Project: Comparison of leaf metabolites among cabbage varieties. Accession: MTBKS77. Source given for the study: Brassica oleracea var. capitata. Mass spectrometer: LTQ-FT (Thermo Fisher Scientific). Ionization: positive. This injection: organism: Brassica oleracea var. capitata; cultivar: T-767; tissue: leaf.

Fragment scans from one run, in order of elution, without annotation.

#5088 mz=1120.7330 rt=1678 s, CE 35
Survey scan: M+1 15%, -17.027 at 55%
989.852 999
877.678 255
1074.069 235
1093.898 182
890.001 167
1093.243 152
734.450 144
545.508 131
766.062 102
1077.767 88

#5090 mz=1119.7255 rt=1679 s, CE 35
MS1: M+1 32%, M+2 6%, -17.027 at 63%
636.593 999
828.812 762
898.158 725
757.185 714
948.262 656
722.468 337
939.213 285
1039.322 102

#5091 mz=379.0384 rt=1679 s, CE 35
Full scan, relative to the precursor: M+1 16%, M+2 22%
310.960 999
309.953 310

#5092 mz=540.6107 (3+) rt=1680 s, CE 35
736.319 999
522.500 538
418.455 310
339.883 276
379.041 250
440.478 204
523.268 156
313.500 153
442.049 135
500.765 102

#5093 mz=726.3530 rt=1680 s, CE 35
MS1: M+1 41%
609.275 999
606.194 905
448.284 649
708.225 599
680.324 558
617.638 551
627.520 509
554.271 481
247.248 458
553.414 394

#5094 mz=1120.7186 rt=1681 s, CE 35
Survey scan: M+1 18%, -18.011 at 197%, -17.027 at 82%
990.051 999
889.986 499
1093.845 236
912.207 180
863.458 151
1090.338 139
836.573 130
656.537 129
515.970 101
1063.029 99

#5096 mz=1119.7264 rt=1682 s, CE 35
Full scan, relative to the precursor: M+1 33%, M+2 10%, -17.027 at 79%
1084.136 999
945.538 819
1061.675 421
1091.669 414
553.249 280
1055.417 276
597.028 211
919.772 169
1041.233 106
409.403 78

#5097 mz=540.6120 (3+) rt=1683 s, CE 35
512.279 999
543.169 947
523.335 786
485.052 749
521.771 676
395.025 673
499.348 629
438.059 548
482.595 544
517.244 446

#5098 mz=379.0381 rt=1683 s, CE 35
311.036 999
310.002 325

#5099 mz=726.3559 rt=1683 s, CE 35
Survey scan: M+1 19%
609.335 999
680.133 730
466.988 452
708.150 441
694.304 423
667.520 384
564.667 274
642.798 263
681.297 259
430.222 236

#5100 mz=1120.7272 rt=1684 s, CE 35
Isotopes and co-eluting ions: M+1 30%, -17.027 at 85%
990.103 999
1010.636 545
879.122 485
878.052 457
890.225 448
870.122 345
1082.707 304
1102.466 246
964.668 228
1007.537 225

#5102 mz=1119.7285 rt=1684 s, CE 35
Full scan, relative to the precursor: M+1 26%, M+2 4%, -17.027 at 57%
1075.930 999
857.435 664
957.444 333
1083.368 308
745.404 198
1090.337 172
473.372 160
1091.439 123

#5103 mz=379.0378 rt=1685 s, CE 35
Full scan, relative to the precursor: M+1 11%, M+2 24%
310.956 999
309.970 317

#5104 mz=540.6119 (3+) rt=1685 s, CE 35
736.446 999
737.103 623
509.997 154
509.261 117
491.422 109
498.390 73
474.782 65
583.259 64
511.868 58
393.145 53

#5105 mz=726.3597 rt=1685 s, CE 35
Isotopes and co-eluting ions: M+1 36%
609.444 999
707.992 727
614.022 410
663.148 338
637.769 325
628.192 323
646.107 261
228.902 226
661.860 223
580.464 177

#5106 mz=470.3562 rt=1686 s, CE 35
428.966 999
370.374 538
410.945 195
424.286 193
452.062 190
416.691 185
461.406 184
446.489 180
394.411 168
384.758 166

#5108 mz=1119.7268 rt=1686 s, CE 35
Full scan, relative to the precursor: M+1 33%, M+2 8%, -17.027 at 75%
1013.200 999
832.506 761
810.674 573
988.121 253
980.752 205
602.641 203
1093.834 202
933.109 111
788.208 83
668.847 75

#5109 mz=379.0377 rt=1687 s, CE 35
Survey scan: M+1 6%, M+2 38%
310.967 999
309.971 337

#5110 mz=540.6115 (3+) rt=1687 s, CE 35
736.452 999
523.220 456
809.539 140
512.032 130
497.508 124
494.853 91
309.945 90
522.360 90
410.009 77
511.382 75

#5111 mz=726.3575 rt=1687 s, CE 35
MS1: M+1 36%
627.726 999
337.197 634
563.114 577
665.313 500
608.894 443
576.811 409
596.444 404
534.899 355
419.367 336
587.150 304

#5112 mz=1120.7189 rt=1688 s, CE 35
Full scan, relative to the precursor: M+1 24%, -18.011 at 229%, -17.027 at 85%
989.869 999
1093.668 647
1007.572 359
778.025 352
890.130 329
949.132 320
658.085 294
554.334 287
666.352 283
691.493 222

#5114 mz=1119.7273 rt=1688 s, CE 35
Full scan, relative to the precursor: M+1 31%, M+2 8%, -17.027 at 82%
1037.739 999
893.113 900
1053.340 843
995.437 734
1065.518 693
1046.653 673
1023.776 568
654.152 142

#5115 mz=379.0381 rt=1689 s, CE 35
310.986 999
310.016 316

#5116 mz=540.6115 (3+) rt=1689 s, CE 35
379.186 999
523.190 647
369.023 639
491.597 532
404.849 501
494.274 485
168.100 386
472.005 377
512.077 319
436.568 282

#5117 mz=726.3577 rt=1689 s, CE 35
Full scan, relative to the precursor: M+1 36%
708.335 999
717.515 537
609.215 477
497.827 449
553.627 419
415.854 402
627.499 364
707.317 316
696.457 302
535.948 273

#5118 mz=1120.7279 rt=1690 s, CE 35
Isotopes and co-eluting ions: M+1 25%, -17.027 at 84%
989.989 999
890.279 556
1007.657 470
1093.913 462
878.045 384
1062.602 325
615.320 248
964.490 155
1035.502 155
577.839 148

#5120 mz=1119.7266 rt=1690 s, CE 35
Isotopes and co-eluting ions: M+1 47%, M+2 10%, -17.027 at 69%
1008.665 999
688.242 710
609.421 518
1092.870 370
903.761 310
407.220 229
531.383 183
670.670 170
795.536 129
1075.779 109

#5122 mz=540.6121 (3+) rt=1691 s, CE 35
736.438 999
796.478 908
249.232 635
414.799 588
801.360 559
497.258 544
522.474 540
281.090 535
238.433 527
409.082 500

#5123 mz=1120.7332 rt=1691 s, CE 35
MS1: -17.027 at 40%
989.984 999
889.967 647
1010.492 573
1007.896 523
948.597 416
600.452 410
545.641 348
758.194 317
1093.909 311
848.432 289

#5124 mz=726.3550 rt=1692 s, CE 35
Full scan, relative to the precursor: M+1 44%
577.632 999
707.988 968
558.977 941
628.354 559
613.015 547
609.237 542
708.902 521
490.506 358
455.445 338
424.833 323
